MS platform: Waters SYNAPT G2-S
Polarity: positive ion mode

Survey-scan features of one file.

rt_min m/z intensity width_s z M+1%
0.38 356.0172 7.8e4 8 1 39
0.38 457.9374 6.8e4 7 1 24
0.38 715.0171 5.6e4 7 1 41
0.38 568.2463 5.5e4 8 1 43
0.38 258.3984 5.3e4 9 - -
0.38 376.0229 5.2e4 9 1 20
0.38 258.5197 4.9e4 9 - -
0.38 362.0087 4.9e4 9 1 21
0.38 596.2775 4.7e4 8 1 37
0.38 577.0853 4.3e4 13 1 60
0.38 576.0828 4.3e4 10 - -
0.38 330.0175 4.2e4 9 1 21
0.38 761.0219 3.9e4 7 1 41
0.38 825.3265 3.7e4 8 1 50
0.38 218.8681 3.5e4 14 - -
0.38 853.3570 3.4e4 8 1 49
0.38 172.8626 3.3e4 10 - -
0.38 434.0546 3.3e4 7 1 28
0.38 312.0068 3.3e4 9 1 20
0.38 379.9945 3.1e4 14 1 21
0.38 750.9939 2.9e4 10 1 38
0.38 314.0245 2.8e4 9 - -
0.38 733.0272 2.7e4 7 1 43
0.38 258.5566 2.7e4 14 - -
0.38 475.9476 2.6e4 8 1 24
0.38 168.0663 2.3e4 14 - -
0.38 202.8730 1.9e4 11 - -
0.38 318.7929 1.9e4 10 - -
0.38 190.8732 1.8e4 11 - -
0.38 594.2631 1.8e4 8 1 47
0.38 613.0972 1.7e4 9 - -
0.38 412.5900 1.7e4 8 2 82
0.38 501.9486 1.7e4 8 - -
0.38 264.8734 1.7e4 15 - -
0.38 575.8723 1.6e4 7 - -
0.38 714.1773 1.5e4 6 - -
0.38 687.0212 1.5e4 7 - -
0.38 614.0954 1.4e4 10 - -
0.38 593.0690 1.4e4 16 1 36
0.38 244.8677 1.4e4 13 - -
0.38 511.3244 1.4e4 48 - -
0.38 402.0384 1.4e4 13 - -
0.38 294.0523 1.4e4 9 - -
0.38 566.2317 1.4e4 9 1 44
0.38 742.2066 1.3e4 5 - -
0.38 851.3430 1.3e4 7 - -
0.38 310.9994 1.2e4 9 - -
0.38 457.0977 1.2e4 8 - -
0.38 520.9813 1.2e4 9 - -
0.38 320.0091 1.2e4 13 - -
0.38 489.9636 1.1e4 7 - -
0.38 823.3134 1.1e4 8 - -
0.38 592.2470 1.0e4 7 - -
0.38 284.0501 1.0e4 7 2 59
0.38 282.0088 1.0e4 8 - -
0.38 485.1282 1.0e4 8 - -
0.38 502.9479 9.7e3 8 - -
0.38 405.6009 9.7e3 6 - -
0.38 455.9422 9.5e3 5 - -
0.38 364.8352 9.2e3 9 - -
0.38 765.0213 8.7e3 4 - -
0.38 439.2623 8.7e3 11 - -
0.38 659.1186 8.6e3 13 - -
0.38 89.0391 8.3e3 13 - -
0.38 525.9253 8.0e3 8 - -
0.38 226.8940 7.6e3 14 - -
0.38 582.2612 7.5e3 9 - -
0.38 554.2314 7.2e3 7 - -
0.38 287.0464 7.2e3 4 - -
0.38 259.6602 7.1e3 4 - -
0.38 483.1141 6.9e3 5 - -
0.38 493.9143 6.8e3 8 - -
0.38 540.2157 6.7e3 7 - -
0.38 293.0585 6.6e3 5 - -
0.38 250.8592 6.2e3 13 - -
0.38 399.0163 6.2e3 6 - -
0.38 322.0085 6.2e3 5 - -
0.38 337.2047 6.1e3 42 - -
0.38 250.8939 5.8e3 25 - -
0.38 344.1310 5.7e3 83 - -
0.38 652.5879 5.7e3 11 - -
0.38 491.2100 5.5e3 9 - -
0.38 394.8092 5.4e3 12 - -
0.38 249.8864 4.9e3 16 - -
0.40 258.0897 2.0e7 16 - -
0.40 259.0912 7.2e6 10 1 9
0.40 136.0401 1.6e6 10 1 7
0.40 240.0774 8.8e5 10 1 15
0.40 258.3152 2.3e5 10 3 39
0.40 573.0839 2.2e5 13 1 31
0.40 258.7941 1.4e5 8 - -
0.40 258.7276 1.1e5 7 - -
0.40 342.0402 7.9e4 10 1 18
0.40 106.0293 7.4e4 10 1 7
0.40 389.0307 4.7e4 10 1 19
0.40 90.0469 4.6e4 10 - -
0.40 258.5351 4.2e4 9 - -
0.40 259.3130 4.0e4 8 3 27
0.40 138.0556 3.5e4 10 - -
0.40 258.8625 3.3e4 8 - -
0.40 599.1190 2.4e4 10 1 61
0.40 347.9839 2.4e4 14 - -
0.40 96.0449 2.3e4 14 - -
0.40 619.0898 2.3e4 14 1 34
0.40 504.1334 2.1e4 8 1 39
0.40 425.9997 2.1e4 15 1 28
0.40 277.0612 1.8e4 9 - -
0.40 66.0468 1.7e4 10 - -
0.40 632.0821 1.7e4 10 1 37
0.40 65.0389 1.5e4 10 - -
0.40 259.3312 1.3e4 6 - -
0.40 441.9651 1.3e4 10 - -
0.40 264.0961 1.2e4 17 - -
0.40 375.0514 1.2e4 10 - -
0.40 105.0453 9.8e3 13 - -
0.40 363.7906 9.4e3 14 - -
0.40 349.1321 9.0e3 16 - -
0.40 487.9700 8.4e3 9 - -
0.40 571.9302 8.1e3 12 - -
0.40 620.8698 7.8e3 4 - -
0.40 553.0924 7.3e3 5 - -
0.40 555.0929 6.7e3 6 - -
0.40 547.9689 6.7e3 8 - -
0.40 414.4309 6.3e3 15 - -
0.40 259.4445 6.2e3 8 - -
0.40 245.8664 6.1e3 91 - -
0.40 391.1412 6.0e3 5 - -
0.40 78.0468 6.0e3 8 - -
0.40 439.2669 5.8e3 31 - -
0.40 545.2428 5.4e3 9 - -
0.40 385.2287 5.2e3 33 - -
0.40 360.0509 5.1e3 8 - -
0.40 243.0959 5.1e3 9 - -
0.40 254.8888 5.0e3 10 - -
0.40 636.0800 4.8e3 8 - -
0.41 605.0638 1.9e5 14 1 31
0.41 258.5326 6.5e4 13 - -
0.41 110.0607 3.7e4 14 - -
0.41 609.0451 3.7e4 15 1 33
0.41 151.0871 2.9e4 14 - -
0.41 258.6692 1.8e4 14 - -
0.41 603.0676 1.3e4 14 1 46
0.41 259.5300 1.1e4 8 - -
0.41 349.9817 1.0e4 15 - -
0.41 133.0767 9.6e3 14 - -
0.41 257.1289 8.0e3 9 - -
0.41 121.0656 6.8e3 13 - -
0.41 191.1437 5.9e3 36 - -
0.41 437.1633 5.4e3 10 - -
0.41 317.1399 4.8e3 7 - -
0.43 258.5854 4.9e4 15 - -
0.43 215.1161 1.6e4 16 - -
0.43 257.9839 1.4e4 8 - -
0.43 257.9957 1.1e4 9 - -
0.43 365.9948 5.8e3 8 - -
0.43 521.1755 5.5e3 12 - -
0.45 280.0697 9.9e5 18 1 13
0.45 315.1935 3.8e4 18 1 21
0.45 242.0921 3.0e4 17 - -
0.45 107.0497 7.5e3 15 - -
0.45 277.1801 5.2e3 13 - -
0.47 612.0533 9.4e3 8 - -
0.47 292.2028 5.2e3 6 - -
0.47 398.2352 4.1e3 25 - -
0.48 415.9710 4.7e3 9 - -
0.54 435.2636 5.5e3 21 - -
0.54 597.2313 4.7e3 58 - -
0.55 258.1122 4.2e4 12 - -
0.57 360.9810 4.8e3 36 - -
0.57 392.2980 4.5e3 33 - -
0.57 203.8664 3.7e3 14 - -
0.57 177.1281 3.7e3 21 - -
0.59 443.2238 4.5e3 16 - -
0.60 393.2072 6.5e3 13 - -
0.60 663.4544 4.7e3 17 - -
0.60 475.2184 4.5e3 43 - -
0.60 371.3589 3.6e3 9 - -
0.60 146.9745 3.6e3 18 - -
0.62 301.0756 4.1e3 28 - -
0.64 411.2457 5.2e3 32 - -
0.64 456.3169 4.3e3 52 - -
0.64 507.4374 4.2e3 11 - -
0.64 366.2091 3.7e3 48 - -
0.64 350.1794 3.7e3 19 - -
0.64 414.4305 3.4e3 7 - -
0.67 421.3360 6.9e3 7 - -
0.67 539.3498 5.7e3 17 - -
0.67 401.2350 5.3e3 60 - -
0.67 378.2080 3.9e3 39 - -
0.69 391.2949 1.4e4 54 - -
0.69 258.0659 7.1e3 12 - -
0.69 511.3390 6.2e3 45 - -
0.69 453.3641 5.1e3 10 - -
0.69 512.3288 4.2e3 15 - -
0.69 491.2100 4.1e3 26 - -
0.69 460.2455 3.9e3 17 - -
0.71 261.9080 4.1e3 18 - -
0.71 547.2343 4.0e3 15 - -
0.72 365.2038 6.7e3 48 - -
0.72 325.1628 3.9e3 13 - -
0.72 591.4960 3.9e3 57 - -
0.74 371.1879 3.8e3 10 - -
0.76 365.2664 1.0e4 18 - -
0.76 400.2541 4.0e3 12 - -
0.76 843.3971 3.8e3 19 - -
0.76 347.8321 3.6e3 12 - -
0.76 164.1288 3.5e3 20 - -
0.76 325.2728 3.4e3 19 - -
0.78 383.2121 4.5e3 17 - -
0.78 367.2602 3.0e3 9 - -
0.79 417.3109 6.9e3 62 - -
0.79 593.4234 5.0e3 13 - -
0.79 353.1760 3.7e3 6 - -
0.79 493.4236 3.5e3 15 - -
0.83 435.9240 3.5e3 16 - -
0.85 1025.7319 3.8e3 46 - -
0.85 747.8441 3.4e3 5 - -
0.86 379.2826 3.8e3 10 - -
0.86 414.2152 3.6e3 13 - -
0.88 299.1554 5.4e3 8 - -
0.88 545.2479 4.1e3 8 - -
0.88 767.3461 4.0e3 67 - -
0.88 846.6504 3.6e3 41 - -
0.88 1083.7739 3.4e3 18 - -
0.88 158.0971 3.4e3 24 - -
0.88 463.3990 3.4e3 9 - -
0.88 664.5876 3.3e3 10 - -
0.90 255.2324 4.3e3 41 - -
0.90 139.0510 3.8e3 37 - -
0.91 340.1713 4.6e3 30 - -
0.91 214.9148 3.9e3 4 - -
0.91 621.4218 3.8e3 9 - -
0.93 414.4303 3.3e3 9 - -
0.95 371.3595 3.6e3 20 - -
0.98 429.2386 1.4e4 42 - -
0.98 393.2082 7.5e3 27 - -
0.98 497.3819 3.8e3 25 - -
0.98 162.9695 3.3e3 17 - -
1.00 465.3086 4.6e3 24 - -
1.00 328.1651 3.5e3 8 - -
1.02 258.2461 5.9e3 22 - -
1.03 409.2426 4.8e3 9 - -
1.03 495.3075 4.7e3 11 - -
1.03 425.3755 4.1e3 25 - -
1.03 517.3710 3.4e3 16 - -
1.05 930.8465 4.6e3 20 - -
1.05 661.4838 3.6e3 14 - -
1.05 454.1688 3.6e3 10 - -
1.07 439.3535 4.7e3 11 - -
1.07 605.5478 3.9e3 23 - -
1.07 267.1632 3.8e3 51 - -
1.07 909.6475 3.7e3 22 - -
1.07 363.7909 3.7e3 12 - -
1.07 343.2226 3.3e3 9 - -
1.07 626.5722 3.2e3 5 - -
1.09 367.2470 5.5e3 18 - -
1.09 663.4546 4.5e3 31 - -
1.10 593.4238 5.7e3 31 - -
1.10 325.1638 4.8e3 36 - -
1.10 131.9306 3.8e3 42 - -
1.10 481.4263 3.6e3 15 - -
1.14 285.2431 3.7e3 70 - -
1.14 460.2465 3.5e3 21 - -
1.16 337.2731 3.8e3 14 - -
1.17 904.8304 4.6e3 59 - -
1.19 967.6902 3.9e3 7 - -
1.19 413.3233 3.3e3 6 - -
1.21 365.2656 1.1e4 15 - -
1.21 843.3977 4.1e3 20 - -
1.21 612.5047 3.9e3 30 - -
1.22 507.4377 5.5e3 57 - -
1.22 875.5351 3.5e3 11 - -
1.24 535.3423 5.1e3 19 - -
1.26 458.2971 4.6e3 30 - -
1.26 328.1655 4.2e3 9 - -
1.26 327.1827 3.9e3 14 - -
1.29 327.2198 7.5e3 31 - -
1.29 447.3470 5.2e3 75 - -
1.29 339.1796 4.6e3 14 - -
1.29 146.9746 3.9e3 16 - -
1.29 247.8653 3.2e3 10 - -
1.31 497.3844 3.7e3 15 - -
1.31 351.2517 3.3e3 9 - -
1.33 565.3512 1.1e4 74 - -
1.33 617.3197 5.5e3 8 - -
1.33 538.3623 5.2e3 11 - -
1.34 465.3060 5.1e3 17 - -
1.34 363.3114 4.4e3 55 - -
1.34 327.1997 3.7e3 9 - -
1.34 396.1710 3.3e3 23 - -
1.36 443.2234 4.4e3 9 - -
1.36 531.2367 4.1e3 34 - -
1.36 430.2420 4.0e3 4 - -
1.38 411.2460 5.0e3 18 - -
1.38 482.4049 3.9e3 41 - -
1.40 203.8664 3.8e3 8 - -
1.40 353.3033 3.6e3 9 - -
1.40 442.3876 3.5e3 16 - -
1.41 393.2068 6.8e3 38 - -
1.41 439.2646 4.9e3 9 - -
1.41 605.5488 3.9e3 24 - -
1.41 314.1707 3.8e3 60 - -
1.45 311.1880 4.5e3 28 - -
1.45 310.1720 4.5e3 56 - -
1.45 460.1810 4.2e3 25 - -
1.45 548.4265 4.0e3 50 - -
1.45 481.4256 3.4e3 16 - -
1.47 626.5717 3.5e3 19 - -
1.47 409.2456 3.4e3 12 - -
1.47 747.8439 3.3e3 21 - -
1.48 400.2538 4.1e3 58 - -
1.48 435.9235 3.2e3 10 - -
1.50 250.1785 3.7e3 40 - -
1.50 517.4223 3.5e3 10 - -
1.50 843.3979 3.5e3 9 - -
1.50 159.1178 3.1e3 12 - -
1.52 368.2021 4.5e3 56 - -
1.52 455.2647 3.8e3 8 - -
1.53 679.4563 4.0e3 8 - -
1.53 410.3260 3.5e3 13 - -
1.53 247.8650 3.3e3 22 - -
1.55 368.3406 3.9e3 21 - -
1.57 538.3635 4.5e3 5 - -
1.57 347.8321 4.4e3 52 - -
1.60 468.3886 4.0e3 8 - -
1.60 146.9749 3.6e3 13 - -
1.62 511.3421 4.9e3 11 - -
1.62 214.9138 3.8e3 20 - -
1.64 930.8464 3.8e3 30 - -
1.64 909.6478 3.7e3 23 - -
1.65 453.3617 6.4e3 26 - -
1.65 497.3810 4.3e3 11 - -
1.65 451.1595 4.2e3 60 - -
1.65 465.3095 4.0e3 13 - -
1.65 391.8787 3.9e3 78 - -
1.67 473.3461 4.2e3 49 - -
1.67 573.4370 3.9e3 16 - -
1.67 561.4494 3.2e3 11 - -
1.69 1083.7729 3.7e3 13 - -
1.71 535.3371 5.0e3 22 - -
1.71 664.5875 3.7e3 26 - -
1.72 401.2353 5.1e3 21 - -
1.72 383.2123 4.5e3 47 - -
1.72 261.9083 3.5e3 13 - -
1.76 1078.8175 3.6e3 23 - -
1.78 465.8861 4.8e3 14 - -
1.79 538.3627 6.1e3 6 - -
1.79 482.4050 4.3e3 23 - -
1.79 875.5333 3.4e3 8 - -
1.81 463.3998 3.4e3 11 - -
1.83 747.8448 3.9e3 9 - -
1.91 621.4211 3.9e3 11 - -
